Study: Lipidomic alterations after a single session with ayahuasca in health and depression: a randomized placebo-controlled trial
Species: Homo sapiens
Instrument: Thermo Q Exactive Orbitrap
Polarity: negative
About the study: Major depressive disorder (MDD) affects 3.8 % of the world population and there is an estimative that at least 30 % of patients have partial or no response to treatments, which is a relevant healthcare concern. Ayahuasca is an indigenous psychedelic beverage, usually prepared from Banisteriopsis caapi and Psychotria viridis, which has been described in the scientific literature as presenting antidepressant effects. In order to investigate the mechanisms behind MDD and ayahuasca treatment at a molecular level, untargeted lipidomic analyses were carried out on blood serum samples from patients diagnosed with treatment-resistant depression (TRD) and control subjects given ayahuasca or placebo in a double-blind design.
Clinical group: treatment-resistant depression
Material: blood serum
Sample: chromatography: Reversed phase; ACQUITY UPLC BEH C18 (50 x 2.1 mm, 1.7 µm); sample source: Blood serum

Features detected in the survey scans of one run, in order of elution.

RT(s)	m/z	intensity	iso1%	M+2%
746	369.1914	2.2e5	-	-
746	489.1906	1.7e5	-	-
747	394.1733	3.9e5	-	-
747	217.0130	2.9e5	-	-
747	198.1135	2.8e5	-	-
747	531.2821	2.5e5	-	-
747	481.2208	2.4e5	-	-
747	395.1835	2.2e5	-	-
747	424.1805	1.9e5	-	-
747	245.1757	1.9e5	-	-
747	313.2019	1.8e5	-	-
747	427.2339	1.7e5	-	-
747	406.2710	1.7e5	-	-
747	385.2957	1.7e5	-	-
747	519.1490	2.8e5	-	-
747	201.1497	2.2e5	-	-
747	269.1028	2.1e5	-	-
747	313.2750	1.9e5	-	-
747	141.0534	1.8e5	-	-
747	234.9757	1.7e5	-	-
747	363.1216	1.7e5	-	-
748	296.0654	3.3e5	-	-
748	214.1086	2.5e5	-	-
748	523.0207	1.7e5	-	-
749	217.0134	3.1e5	-	-
749	411.2154	1.9e5	-	-
749	341.2227	1.8e5	-	-
750	452.2139	1.8e5	-	-
750	343.2489	1.6e5	-	-
750	203.0926	2.4e5	-	-
750	523.2558	2.1e5	-	-
750	509.4211	1.7e5	-	-
750	341.3063	1.5e5	-	-
751	257.2395	2.5e5	-	-
751	281.0367	1.9e5	-	-
751	172.0980	1.7e5	-	-
752	208.0155	2.6e5	-	-
752	380.1570	2.3e5	-	-
752	475.1744	2.1e5	-	-
753	165.0669	2.6e5	-	-
